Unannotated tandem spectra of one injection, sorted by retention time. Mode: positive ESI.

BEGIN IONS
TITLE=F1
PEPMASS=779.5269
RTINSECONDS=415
235.1381 999
435.2624 999
693.9781 999
226.9581 936
634.3934 936
374.0164 915
448.2464 915
455.9907 915
562.1264 895
615.4479 895
429.9554 811
437.7906 791
698.9542 770
763.4775 770
203.0517 749
353.2770 729
761.0488 729
225.8890 708
640.3727 687
378.2236 666
513.1528 666
279.2267 645
526.6990 645
549.0102 645
390.1998 583
537.1462 583
658.3156 583
374.3051 520
END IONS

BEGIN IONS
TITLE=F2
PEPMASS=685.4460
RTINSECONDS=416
354.2688 999
129.9933 764
358.2997 720
440.2173 690
358.8952 661
387.2495 661
124.1205 646
214.1259 646
353.2636 646
357.1591 646
651.8713 646
359.2535 602
444.9276 602
196.7932 588
254.1357 588
289.1777 588
603.5667 588
647.4225 588
683.4344 558
466.5096 529
621.4413 529
163.1100 514
348.7835 514
192.9315 500
287.1405 500
361.2291 500
450.2456 500
533.2505 500
END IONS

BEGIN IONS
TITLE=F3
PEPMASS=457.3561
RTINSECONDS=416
261.1149 999
260.8101 893
216.1342 806
258.8499 806
332.2106 736
320.1765 719
354.1939 701
256.0779 684
259.1222 684
263.1714 684
454.8181 684
155.1742 666
455.3786 666
107.9668 648
171.0849 648
184.9193 648
302.7805 648
313.2803 648
220.0492 631
262.1392 631
397.0583 631
268.1215 596
292.0276 596
165.0910 543
175.0147 543
422.3421 473
147.0716 456
344.7660 456
END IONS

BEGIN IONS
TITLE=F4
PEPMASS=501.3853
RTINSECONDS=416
129.9910 999
218.9494 999
451.1371 959
434.8304 919
159.0358 899
130.9982 859
204.1023 839
499.4048 839
499.4804 839
143.0280 819
273.1242 819
499.3069 819
184.8815 719
494.0730 719
223.9874 699
107.8697 679
217.1801 679
305.1609 679
481.8030 679
356.9260 659
211.1424 639
397.2567 639
499.2536 619
222.0436 599
398.1418 599
265.1511 579
202.0970 559
355.8064 559
END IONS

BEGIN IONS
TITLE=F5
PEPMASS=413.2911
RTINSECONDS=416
149.0599 999
123.1180 908
253.0233 908
161.9758 886
292.1433 840
174.1390 749
268.1312 749
192.9121 727
278.0604 727
388.1108 727
330.1063 704
354.2576 704
191.0315 658
176.9632 613
331.2174 567
136.0669 522
147.1778 500
72.9650 454
409.1416 431
END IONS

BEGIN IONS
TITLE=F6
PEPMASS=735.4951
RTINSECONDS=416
735.4858 999
698.6118 295
158.9630 283
478.2492 265
553.3085 265
427.8531 259
451.1837 247
684.7150 235
400.9066 217
412.1867 217
733.4536 217
733.5413 217
286.2306 211
243.9442 205
368.3565 205
371.1502 205
609.0898 205
514.0817 193
689.4833 193
437.2824 187
459.8447 187
632.3594 187
310.2195 180
517.9109 180
732.2159 180
690.4243 175
384.7383 169
332.0873 162
END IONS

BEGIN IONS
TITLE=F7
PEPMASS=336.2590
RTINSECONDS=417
224.1284 999
150.0938 344
195.0896 304
225.1296 297
164.1124 280
110.1005 255
182.1176 223
109.1036 216
151.0970 214
194.0824 206
208.1227 172
50.0435 157
119.0865 145
149.0308 145
169.8975 137
108.0828 135
153.0800 135
214.2193 135
117.9508 133
136.1107 133
154.0903 130
215.0853 125
93.0718 118
111.0828 118
122.0999 118
164.0418 118
145.0776 115
163.0415 113
END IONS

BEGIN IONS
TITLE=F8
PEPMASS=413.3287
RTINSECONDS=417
324.3247 999
312.8192 913
143.8266 827
149.1426 827
217.1128 809
348.9176 792
375.1874 792
151.1644 758
406.1643 723
110.1096 689
251.0140 689
245.8412 620
105.0666 568
232.9854 534
379.1725 534
368.1849 500
323.6871 482
336.2606 448
277.1454 413
409.7984 258
408.1039 224
337.2138 138
END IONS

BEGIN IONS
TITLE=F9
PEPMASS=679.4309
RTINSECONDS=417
495.2669 999
677.4737 853
551.3304 698
383.1408 560
552.3253 552
219.1802 487
439.1895 463
677.4191 447
607.3962 422
138.1177 406
323.1895 390
573.7087 374
642.4495 366
220.1843 358
258.1493 358
496.2547 358
302.1889 349
497.2593 349
608.3929 349
335.9797 333
340.1587 325
536.2563 325
576.5916 325
664.4681 325
209.0770 317
543.6559 317
592.3832 308
379.2462 301
END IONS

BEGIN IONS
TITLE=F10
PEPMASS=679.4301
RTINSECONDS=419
495.2604 999
607.3884 969
677.4806 735
677.4428 666
553.9880 549
549.8688 500
383.1428 461
552.3403 461
267.1254 441
620.4103 441
231.0391 421
439.2018 421
551.3206 421
663.4494 421
117.0856 411
373.1932 411
580.8433 411
310.1567 402
323.1916 402
135.0035 392
385.1643 392
439.1702 392
493.5515 392
496.2697 392
440.3430 382
440.7398 382
597.3345 372
440.2052 362
END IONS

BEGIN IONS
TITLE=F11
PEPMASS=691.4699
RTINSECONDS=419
129.9831 999
619.8849 601
289.2592 537
689.4943 515
406.0761 505
689.4421 483
354.8912 473
689.4003 473
689.5466 473
273.1639 451
107.9649 430
381.8669 430
688.3660 430
379.3160 419
645.4142 419
286.1164 397
413.2221 397
426.9811 397
161.1058 387
415.3083 387
523.3245 387
667.6990 387
301.1311 354
645.4495 354
643.0853 344
358.2850 333
577.3422 333
320.7718 312
END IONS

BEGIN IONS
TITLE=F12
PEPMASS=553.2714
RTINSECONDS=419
419.1845 999
420.1775 836
551.3595 754
418.2500 663
107.9711 540
184.8870 500
215.1057 489
152.9018 479
520.2921 479
112.0520 469
323.1645 469
117.9637 459
147.0669 448
285.1611 448
515.9792 438
451.4843 428
437.3286 418
439.5248 418
551.6237 418
199.1007 408
309.0536 387
350.9691 377
509.3998 377
202.1481 367
248.0806 367
266.9530 367
550.3215 357
297.2342 346
END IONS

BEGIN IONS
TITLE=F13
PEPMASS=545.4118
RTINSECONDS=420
545.4038 999
119.0865 591
133.0679 394
368.2878 300
135.0744 276
542.8206 276
433.7355 271
109.0657 256
195.0299 236
181.0667 217
447.1765 217
459.3286 217
134.9988 207
326.1623 202
344.2082 202
542.3524 202
154.9215 197
263.3275 187
311.2440 182
543.8319 182
179.0770 177
245.2236 172
117.0683 167
81.0576 162
263.1149 162
503.3265 162
356.3848 157
385.1680 153
END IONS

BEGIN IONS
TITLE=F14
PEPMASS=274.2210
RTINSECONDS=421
258.1856 999
259.1908 576
244.1713 231
174.0925 114
243.1621 92
230.1494 90
229.1431 86
106.0665 84
228.1362 76
175.0912 72
245.1763 61
121.9636 60
221.0129 60
147.1006 58
138.0615 54
183.8304 48
162.0950 47
217.1412 47
176.1092 45
177.0772 45
168.0837 45
185.1213 45
194.9049 45
247.2443 45
156.1626 44
234.2447 44
270.2114 44
84.9596 42
END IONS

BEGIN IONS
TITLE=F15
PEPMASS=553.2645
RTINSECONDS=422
269.2079 999
233.0886 950
298.3263 835
550.6313 835
327.1552 753
262.1684 737
385.4689 737
285.0131 704
514.3257 704
551.6107 688
189.0233 671
420.1814 671
455.2982 655
419.1662 639
524.7093 639
180.1013 622
419.1947 606
140.0658 590
264.1863 590
280.1120 590
289.1745 590
163.1127 557
285.1442 557
320.8002 557
550.0833 557
423.2426 524
287.8594 508
323.0964 508
END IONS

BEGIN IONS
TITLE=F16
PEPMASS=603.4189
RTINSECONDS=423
480.4458 999
425.4896 509
269.1329 500
570.4147 500
600.3737 470
374.3008 451
569.3438 451
601.3689 441
132.9922 431
340.8970 431
379.3277 431
543.4055 431
521.4504 421
180.0293 402
133.0795 392
347.1651 392
327.8433 372
201.1702 362
349.1110 353
451.0911 353
588.7848 353
207.1276 343
528.1161 343
233.9068 333
265.9557 333
292.8754 333
307.1392 333
472.3486 323
END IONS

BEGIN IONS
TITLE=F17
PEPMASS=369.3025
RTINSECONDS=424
367.1776 999
232.1751 965
273.1180 897
258.1879 864
133.1002 829
60.9720 812
285.2991 745
176.9953 711
322.2530 677
154.9613 643
331.2758 643
205.0391 626
192.0840 575
319.2979 575
325.1840 575
199.8570 525
339.2162 525
252.1790 491
312.3022 474
337.1227 474
329.2323 423
326.1088 406
341.2059 372
192.9041 220
346.8205 220
319.3833 203
END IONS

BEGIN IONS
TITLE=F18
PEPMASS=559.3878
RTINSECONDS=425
559.3880 999
556.5021 166
468.3993 157
327.2887 151
513.3968 151
513.3652 148
247.0255 132
531.3916 129
557.3710 129
275.0786 126
185.0333 123
439.1538 114
223.1040 111
352.1522 111
438.8327 111
265.7027 105
275.1545 105
478.5024 105
364.1710 101
186.9142 98
449.2333 95
455.1415 95
521.4461 95
212.7857 92
376.3219 92
527.1654 92
515.3694 86
541.3153 86
END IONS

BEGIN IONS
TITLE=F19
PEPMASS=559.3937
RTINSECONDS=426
203.1881 999
557.5076 884
329.2433 666
492.2000 628
286.8039 589
155.0654 577
330.8125 577
211.1371 564
297.0595 551
208.9679 512
497.8903 512
163.1510 500
556.3240 500
291.2533 487
481.2712 474
279.1971 436
242.8424 423
249.1165 423
473.2795 423
557.2820 423
312.1968 410
335.2326 410
521.3600 410
357.2012 384
493.2426 372
488.9424 346
289.3408 307
431.2611 295
END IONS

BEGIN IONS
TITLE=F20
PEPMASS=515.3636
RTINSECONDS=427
515.3587 999
223.0533 181
232.9671 178
249.0659 166
221.0810 163
469.3557 163
248.1057 152
487.3544 144
463.3386 137
256.1323 130
513.4055 130
272.1320 126
409.1138 122
512.2742 122
277.2216 115
112.0393 111
351.2152 111
431.2400 111
62.9837 107
184.8924 107
281.1223 104
470.3911 104
427.2937 100
242.8422 96
468.9936 92
428.1828 85
205.2043 78
433.2675 74
END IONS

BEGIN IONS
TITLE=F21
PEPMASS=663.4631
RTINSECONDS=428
495.2726 999
383.1371 657
439.1959 601
221.9964 331
623.4280 298
101.0641 265
661.4805 254
496.2479 248
307.1043 243
321.0963 237
329.1815 237
414.2868 237
234.2204 232
553.3477 226
359.2727 221
471.2635 221
607.4083 215
355.2363 210
384.1299 210
384.1650 210
328.0796 204
226.9672 199
551.3254 199
646.5978 199
148.9385 193
335.1994 193
465.2384 193
552.3264 193
END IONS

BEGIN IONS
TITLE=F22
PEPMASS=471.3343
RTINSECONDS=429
276.1256 999
133.0954 690
217.1947 690
311.1351 591
184.8907 577
214.8662 577
236.0330 563
261.1091 549
343.1529 549
163.1533 521
141.0261 506
469.2087 506
125.1002 493
359.3553 493
393.2523 493
178.1832 479
399.2147 479
204.9419 464
228.1529 436
244.1401 436
382.2167 436
273.1374 422
289.1439 422
333.1980 422
468.3469 394
328.6940 380
331.8842 380
469.3553 352
END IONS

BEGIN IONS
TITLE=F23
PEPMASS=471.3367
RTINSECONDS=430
165.1678 999
283.1078 917
334.8642 917
184.8885 795
437.2161 755
204.9933 714
221.9903 714
413.2462 693
190.1249 673
261.8430 632
81.9867 612
315.1467 612
453.2620 510
462.8374 326
330.8772 265
228.2673 245
467.4431 245
END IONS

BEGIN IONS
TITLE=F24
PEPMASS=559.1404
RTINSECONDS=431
132.0391 999
109.0636 938
262.8617 938
497.3568 917
217.2037 897
288.0080 877
239.2454 856
220.9389 836
382.1508 836
287.1002 815
517.3317 755
541.5093 755
556.8115 734
185.0764 714
436.7335 693
506.5378 673
557.4410 673
379.1647 653
448.2421 653
473.3655 551
303.9246 530
549.4813 489
526.2012 469
488.3521 448
224.8880 428
259.1287 428
265.1869 428
557.4880 428
END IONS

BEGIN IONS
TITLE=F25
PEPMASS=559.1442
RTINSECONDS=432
559.1406 999
343.0391 377
327.8398 364
184.8952 324
387.1003 318
434.0510 318
224.8792 298
345.2211 291
432.2450 291
309.2426 278
521.3869 278
310.3181 258
207.9677 251
226.0477 251
173.0929 245
150.9345 238
430.4800 238
175.0307 232
335.2251 232
343.3266 225
437.2205 225
282.0575 218
512.5176 212
303.1620 205
250.1760 199
500.2330 192
52.9787 185
157.1018 185
END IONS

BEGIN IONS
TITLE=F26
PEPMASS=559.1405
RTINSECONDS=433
285.0505 999
124.0830 878
207.0289 878
533.4355 861
477.2409 844
226.8985 792
392.2040 792
117.0922 775
211.2470 706
142.9426 689
291.8208 689
285.0169 654
516.1425 637
517.3641 637
215.1381 620
520.2654 620
356.0699 603
249.1573 586
514.3851 586
281.0458 551
319.1914 551
323.9023 551
332.9263 551
301.1453 534
241.9160 517
320.8862 517
398.3292 517
224.0653 500
END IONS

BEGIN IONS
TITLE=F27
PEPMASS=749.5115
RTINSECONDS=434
747.5782 999
467.3147 644
709.3781 644
311.1884 599
487.7197 522
294.1476 500
226.9477 488
707.7752 488
734.0819 488
217.7851 477
705.5901 466
115.0680 455
135.0036 455
610.3048 455
269.8553 444
368.3534 433
702.7065 433
711.4106 433
223.9342 422
175.1309 411
250.1794 400
251.0994 400
405.2628 400
686.4152 400
745.4713 400
475.0695 389
747.4615 389
266.9013 377
END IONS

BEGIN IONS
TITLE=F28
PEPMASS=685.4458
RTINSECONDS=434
264.1251 999
311.2128 981
452.2926 981
157.0918 944
241.0406 908
435.2752 890
598.9557 890
568.0929 872
216.1375 853
441.2291 835
618.7709 835
196.9726 799
300.1642 799
553.3374 799
576.0951 799
288.1265 781
487.8337 781
353.1726 762
559.4404 762
569.3934 762
683.3985 762
409.8067 745
497.2818 745
184.9765 726
271.0039 726
455.3028 726
682.5876 726
682.7852 726
END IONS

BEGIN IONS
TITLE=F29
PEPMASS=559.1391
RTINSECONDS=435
374.3015 999
304.1643 772
428.8052 757
368.0362 727
220.9391 712
135.0082 696
206.9874 696
303.1205 651
242.8516 620
290.1571 620
386.1143 620
133.1025 605
346.7797 500
557.4274 500
182.8953 484
265.0963 484
339.1685 469
473.3529 469
265.1288 454
420.3123 439
307.9526 424
153.0964 409
240.0682 409
314.1021 409
483.2640 394
557.3193 394
246.1473 379
299.0661 348
END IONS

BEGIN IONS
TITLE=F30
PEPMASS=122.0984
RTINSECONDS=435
106.0660 999
107.0763 721
74.9626 544
122.0971 422
99.0594 355
108.0766 322
END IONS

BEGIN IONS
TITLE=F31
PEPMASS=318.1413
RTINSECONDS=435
141.0201 999
133.1061 831
246.1941 495
154.0361 485
143.0282 475
204.1651 445
161.0972 435
204.9793 425
144.0129 415
71.0852 406
270.1331 406
138.0897 376
143.0091 356
258.1143 356
178.1212 346
219.8990 346
225.0464 257
316.2610 247
303.2140 198
316.3069 178
272.0632 148
161.1791 119
232.0599 69
END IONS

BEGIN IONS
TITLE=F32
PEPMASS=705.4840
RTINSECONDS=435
158.9607 999
439.2013 825
495.2618 725
354.1101 700
482.2932 700
213.1110 675
639.8093 562
656.1120 537
357.1484 525
377.2955 525
677.0041 525
460.7165 512
259.1610 500
327.8218 500
344.3675 500
365.1249 487
561.4476 487
430.2984 474
537.3911 474
378.2316 462
517.8574 462
551.3329 462
471.7262 450
226.9523 437
236.2321 437
371.1623 437
485.9673 437
552.3267 437
END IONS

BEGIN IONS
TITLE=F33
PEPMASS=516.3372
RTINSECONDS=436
248.1301 999
175.1154 717
202.1236 696
456.2950 518
344.1822 486
266.1442 434
404.1993 434
230.1242 408
220.1379 397
405.2144 392
77.9540 366
194.0418 314
458.3114 314
266.1959 309
345.1856 303
174.1276 288
278.1038 282
288.1196 282
191.1555 277
194.1056 277
400.2378 277
163.1150 272
322.2029 272
146.0622 267
60.8958 262
143.0162 262
147.1067 262
135.1192 256
END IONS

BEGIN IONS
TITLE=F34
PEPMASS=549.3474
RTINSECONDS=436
437.2218 999
377.1899 572
489.3228 451
448.3056 443
189.0562 427
209.1030 427
235.1412 411
188.1461 403
240.1452 403
489.3909 395
546.1854 395
96.1220 387
207.1448 387
378.1463 378
506.3589 378
547.8449 371
223.8507 362
385.4418 362
192.1364 354
225.0721 354
265.0768 346
292.1266 330
229.9303 322
489.7212 322
533.3615 322
303.1377 314
490.3071 314
230.1567 306
END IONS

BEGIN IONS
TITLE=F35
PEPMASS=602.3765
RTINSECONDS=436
543.3508 999
274.1385 928
173.0641 757
542.3615 737
292.1399 726
150.1287 596
430.2233 555
200.1525 535
155.1620 515
554.2505 504
107.0424 484
432.1912 484
600.7834 484
101.0612 474
158.0986 464
204.1366 464
219.1365 464
228.1281 454
246.1457 454
544.3709 454
124.1139 444
164.1043 444
517.3773 444
486.2874 434
162.1255 424
201.1273 424
330.2296 424
366.2171 424
END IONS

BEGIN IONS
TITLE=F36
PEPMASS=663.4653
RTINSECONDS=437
661.4495 999
495.2595 753
551.3236 582
383.1424 525
552.3199 481
496.2733 430
608.3915 417
607.4216 323
440.1871 316
454.7635 297
311.1811 285
439.2179 285
629.5255 285
439.3204 278
554.3448 278
163.9068 272
239.0793 266
327.0798 266
434.2375 266
551.4287 266
172.1123 259
251.0424 259
575.4215 259
164.1413 253
311.2864 253
354.8088 253
587.6263 253
255.1809 247
END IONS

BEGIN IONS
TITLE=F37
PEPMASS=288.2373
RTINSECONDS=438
288.2354 999
273.2050 451
272.2013 449
258.1877 249
121.0927 119
243.2145 113
186.1286 111
231.1649 111
205.0789 108
182.0967 93
194.0973 93
245.1895 89
271.9187 85
272.0336 85
275.1610 82
286.1703 80
147.9226 78
196.9777 78
200.1046 78
271.2332 78
274.2077 74
230.1493 72
151.1081 69
225.1508 69
242.1696 69
216.1374 67
186.0987 65
154.9860 54
END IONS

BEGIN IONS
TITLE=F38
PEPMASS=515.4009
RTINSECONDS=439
371.1658 999
513.3649 896
240.2470 869
344.0607 714
115.0678 688
155.0653 688
168.8976 688
173.0823 649
54.0502 636
169.9701 636
107.0836 623
332.2000 623
487.1083 623
159.1238 610
210.8737 610
257.2451 610
140.8962 584
424.2711 584
347.2318 571
491.2858 571
269.2472 558
285.1779 545
427.2361 545
512.8329 545
484.1128 532
178.9387 519
180.0426 519
191.0344 506
END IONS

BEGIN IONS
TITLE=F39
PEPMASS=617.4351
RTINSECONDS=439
614.3868 999
408.2567 967
525.3068 902
186.8869 886
208.9878 871
279.1635 871
339.2159 854
278.1402 838
572.4746 806
200.8626 773
446.5331 757
483.2899 742
501.4175 742
530.3824 709
177.0852 661
187.0801 644
252.1283 644
331.1017 644
157.0842 628
248.9874 628
330.9714 628
403.2375 628
417.2655 628
241.1919 613
435.8647 596
397.2411 580
266.9627 564
575.4356 564
END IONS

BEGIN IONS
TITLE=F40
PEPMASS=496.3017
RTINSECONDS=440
193.0947 999
337.0785 872
384.0361 854
279.7123 836
335.2175 800
469.2563 800
200.0650 745
393.2249 745
130.0637 727
361.9105 709
184.8886 691
493.3987 691
112.0077 654
324.3640 654
493.3112 654
381.2253 636
459.2945 636
191.0233 599
455.3872 599
494.3297 581
158.9579 563
494.2457 563
105.0380 545
203.1084 545
453.2746 545
468.4935 545
494.4448 545
468.1748 509
END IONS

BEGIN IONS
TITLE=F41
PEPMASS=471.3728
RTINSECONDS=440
250.0655 999
362.1879 872
306.1247 761
216.0290 547
307.1495 452
454.1564 412
98.0575 373
454.8141 365
313.2134 333
268.1704 325
363.1983 317
249.7195 301
367.2230 301
184.9032 285
469.4288 285
261.1477 277
469.2951 277
165.0732 269
372.0558 269
379.1220 269
208.0795 262
291.9495 262
418.2490 262
423.8365 262
286.2644 254
369.1363 254
383.6735 254
468.4504 254
END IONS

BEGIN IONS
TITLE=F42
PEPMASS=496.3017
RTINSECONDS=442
369.2202 999
260.7971 963
173.8659 927
444.7050 909
203.1139 891
147.0836 872
493.3166 872
133.9854 836
471.0081 836
87.8678 818
327.1729 818
421.3405 818
452.4188 818
144.9839 800
142.0276 763
255.1042 763
385.2537 727
177.1141 672
413.8975 672
198.8534 654
242.8481 654
436.2258 636
182.8950 618
252.1470 618
393.2206 618
107.0855 563
482.2573 563
493.1928 563
END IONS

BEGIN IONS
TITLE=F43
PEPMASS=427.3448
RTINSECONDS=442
427.3387 999
217.1800 134
109.0635 129
346.2086 126
193.9002 124
137.0996 121
327.1009 121
137.1369 118
410.3340 110
258.1778 108
296.2773 108
177.0585 105
297.1549 105
241.1174 100
358.9592 97
167.1302 95
200.8313 95
422.4606 95
156.9444 92
279.1765 87
168.1455 82
96.8981 79
315.2454 79
173.1057 71
423.9222 29
358.7669 21
END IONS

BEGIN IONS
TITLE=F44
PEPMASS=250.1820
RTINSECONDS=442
179.0583 999
161.1308 839
178.0530 785
120.0959 714
120.0784 535
224.1184 518
221.1074 428
134.9386 339
END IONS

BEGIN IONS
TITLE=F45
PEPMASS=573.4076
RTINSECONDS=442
170.0919 999
300.0197 999
376.1668 930
266.9494 885
533.4618 885
452.1140 840
535.3850 817
365.1167 795
397.1613 795
234.8754 772
266.9072 726
281.0786 726
392.2977 726
485.8699 726
132.0779 704
571.3793 704
571.2889 681
353.2617 658
454.3088 658
219.1142 636
481.1958 636
552.5408 636
527.3838 613
244.1618 522
474.8471 522
534.3862 522
570.4710 500
563.6179 454
END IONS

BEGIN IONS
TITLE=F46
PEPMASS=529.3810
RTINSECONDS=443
349.2556 999
499.2578 779
526.8309 705
117.0531 690
483.3680 690
525.8513 690
354.3436 661
487.3052 661
415.2307 632
496.1364 617
331.7608 602
140.9811 588
454.9792 573
489.1392 558
203.1735 543
249.1473 529
389.2917 529
303.1580 500
315.2347 500
169.0060 485
495.4185 485
509.3497 470
526.5157 470
503.8354 455
483.4052 441
260.0038 426
267.1283 426
515.2328 426
END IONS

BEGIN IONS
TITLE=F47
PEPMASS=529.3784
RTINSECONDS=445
527.3337 999
415.1943 866
370.0123 832
197.0557 766
489.3286 749
491.3383 733
281.1020 683
219.2351 666
209.1257 649
488.3958 633
138.9421 616
175.0278 616
177.1486 616
216.1693 599
280.8351 599
512.4764 599
327.2270 583
472.3870 583
161.8593 550
483.2238 550
322.1917 533
438.0985 516
392.1479 483
444.2310 483
263.1520 450
388.2362 450
406.3685 450
491.2368 433
END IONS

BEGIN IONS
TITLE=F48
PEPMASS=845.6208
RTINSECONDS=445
279.0903 999
785.5797 988
261.0703 794
235.0970 773
233.0854 720
449.2222 720
280.0884 687
205.0908 601
673.4639 580
202.0913 569
227.1049 558
441.1238 558
93.9315 548
807.9635 505
417.2123 494
675.9677 494
505.3063 483
217.0833 473
676.0246 473
755.5019 473
321.9203 462
360.3218 462
374.0622 462
585.4325 462
619.4066 462
131.9430 440
184.8922 440
411.9159 440
END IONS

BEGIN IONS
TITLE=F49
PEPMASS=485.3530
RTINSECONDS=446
290.0009 999
481.5457 979
252.9316 958
443.6778 918
378.2856 877
399.1713 877
416.1929 857
429.2749 836
259.1255 816
133.9833 796
248.0054 796
474.8217 754
283.1783 734
325.8103 734
375.1951 673
483.8019 653
349.0515 632
320.2266 612
483.3599 571
476.2495 469
122.8709 449
229.0287 408
376.8006 306
339.1427 245
END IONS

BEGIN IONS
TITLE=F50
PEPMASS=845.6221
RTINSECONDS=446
279.0847 999
226.9522 455
785.6109 381
347.1762 348
636.3349 348
467.3528 337
807.9946 331
117.0726 326
115.0742 320
233.0838 314
193.0892 297
239.1192 297
421.9376 297
221.1402 292
385.1877 292
215.0736 281
345.8462 275
140.0730 269
227.9487 269
279.1269 269
455.3492 269
191.0757 258
129.9843 253
201.1561 253
291.0899 253
492.2646 253
630.4944 253
297.1072 247
END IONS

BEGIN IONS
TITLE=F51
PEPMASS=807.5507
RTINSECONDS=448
807.5472 999
232.8427 168
602.9711 168
434.7687 155
129.9867 152
383.3777 143
617.4496 131
445.2180 122
518.0657 122
228.1472 116
301.1485 116
637.5006 116
458.2037 113
469.3775 113
651.4251 113
469.3430 110
471.1946 110
500.2820 110
568.1640 110
621.4323 110
796.4090 107
266.1538 104
371.3578 104
275.1149 100
479.2515 100
752.9559 100
224.8941 97
589.3115 94
END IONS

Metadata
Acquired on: maXis
Run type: standard
Extract: methanol
Dose: 10 µM
Study: NIH Pharmacologically Active Library
Repository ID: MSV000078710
